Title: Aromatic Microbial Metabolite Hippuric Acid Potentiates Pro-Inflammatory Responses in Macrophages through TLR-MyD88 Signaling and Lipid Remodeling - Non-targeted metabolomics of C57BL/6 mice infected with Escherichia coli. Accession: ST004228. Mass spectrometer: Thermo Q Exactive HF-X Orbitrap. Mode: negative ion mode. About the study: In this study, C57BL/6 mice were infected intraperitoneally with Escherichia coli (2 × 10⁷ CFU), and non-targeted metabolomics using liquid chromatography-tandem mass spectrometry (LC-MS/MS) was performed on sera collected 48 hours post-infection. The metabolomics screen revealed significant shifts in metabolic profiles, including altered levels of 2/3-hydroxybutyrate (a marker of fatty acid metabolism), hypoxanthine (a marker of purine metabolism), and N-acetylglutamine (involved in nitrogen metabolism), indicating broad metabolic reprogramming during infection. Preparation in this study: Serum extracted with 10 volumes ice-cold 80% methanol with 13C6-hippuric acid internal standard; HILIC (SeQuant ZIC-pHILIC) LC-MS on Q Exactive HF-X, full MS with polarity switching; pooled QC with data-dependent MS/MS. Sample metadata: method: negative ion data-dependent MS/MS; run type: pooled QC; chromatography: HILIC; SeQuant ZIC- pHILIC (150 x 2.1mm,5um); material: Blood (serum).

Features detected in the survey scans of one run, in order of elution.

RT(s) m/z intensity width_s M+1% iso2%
131 205.8952 4.5e5 13 - -
133 114.9340 3.0e6 41 - -
133 214.8595 4.3e5 13 - -
134 138.0196 4.6e6 7 - -
134 132.9001 4.2e5 22 - -
135 99.9258 9.3e5 20 - -
136 105.0556 4.1e5 39 - -
137 84.0091 2.3e6 41 - -
137 118.9327 5.9e5 42 - -
138 219.1755 5.1e6 18 - -
138 143.1077 4.8e6 7 - -
138 115.0764 4.1e6 6 - -
138 116.9262 5.5e5 18 - -
139 101.0608 4.4e6 12 - -
139 121.0294 3.6e6 24 - -
139 139.0070 9.7e5 35 - -
141 134.8946 6.6e6 12 - -
141 138.0196 4.9e6 4 - -
141 187.0071 4.2e6 8 - -
141 184.0711 3.5e6 16 - -
143 87.0451 3.1e6 18 - -
143 281.2408 4.9e5 5 - -
144 220.1789 1.0e6 129 - -
145 157.1233 5.8e6 8 - -
145 121.0294 4.1e6 4 - -
146 187.0071 4.3e6 4 - -
146 281.2403 6.1e5 9 - -
146 101.0607 4.6e6 3 - -
148 172.9914 6.1e6 16 - -
148 219.1756 5.5e6 44 - -
148 101.0608 5.0e6 12 - -
148 115.0764 4.9e6 9 - -
148 149.0008 3.0e6 28 8 -
148 284.2677 2.8e6 34 - -
148 309.2801 6.9e5 35 - -
148 281.2577 3.7e5 12 - -
149 267.2332 7.0e5 31 22 -
149 697.4357 3.8e5 20 - -
150 319.2280 1.9e6 35 - -
150 301.2174 8.9e5 30 - -
150 304.2365 7.1e5 28 - -
150 70.3130 4.5e5 31 - -
150 75.0137 1.6e6 12 - -
150 75.0029 8.9e5 5 - -
150 329.2487 8.5e5 27 - -
150 135.9709 5.6e5 23 - -
151 75.0037 1.3e6 12 - -
151 820.5708 4.2e5 36 - -
152 187.0071 4.5e6 11 - -
152 277.2175 3.1e6 33 23 -
152 73.0295 2.5e6 26 - -
152 75.0142 1.1e6 7 - -
152 317.2124 5.1e5 24 - -
153 117.9287 6.2e6 7 - -
153 126.0608 5.7e6 10 - -
153 101.0608 5.5e6 6 - -
153 188.0024 7.7e5 14 - -
153 179.0115 6.5e5 30 - -
153 271.2282 4.2e5 24 - -
154 254.2209 1.8e6 33 30 -
154 277.1811 6.2e5 33 - -
154 155.1078 5.7e5 26 - -
154 257.2400 5.5e5 30 - -
154 239.1655 4.4e5 36 - -
154 129.0193 3.9e5 12 - -
155 695.4294 2.3e6 34 50 -
155 328.2365 1.5e6 31 - -
155 281.2405 6.8e5 21 - -
155 343.2281 6.4e5 30 - -
155 842.5574 6.0e5 34 - -
155 333.2567 3.9e5 34 - -
155 115.0764 5.4e6 4 - -
155 269.2488 9.8e5 34 - -
155 325.1845 5.7e5 72 - -
155 297.2436 4.7e5 31 - -
155 320.2314 4.2e5 15 - -
156 117.0557 6.2e6 13 - -
156 303.2332 3.0e6 33 - -
156 311.1689 6.0e5 49 - -
156 307.2644 5.8e5 28 - -
156 347.2104 4.6e5 12 - -
157 75.0141 9.5e5 7 - -
157 283.2557 8.0e5 35 - -
157 241.1811 6.3e5 28 - -
157 251.2019 5.0e5 32 - -
157 149.0095 4.5e5 33 - -
158 157.1234 6.2e6 13 - -
158 101.0608 5.1e6 4 - -
158 192.0667 4.2e6 8 - -
158 130.9441 3.3e6 22 - -
158 241.2175 1.2e6 32 - -
158 225.1862 1.1e6 34 - -
158 152.9958 7.1e5 23 - -
158 132.9234 6.6e5 22 - -
159 227.2018 6.1e6 36 15 -
159 143.1077 5.6e6 21 - -
159 187.0071 4.6e6 8 - -
159 75.0075 2.0e6 3 - -
159 512.2693 1.1e6 29 39 -
159 305.2488 6.7e5 35 - -
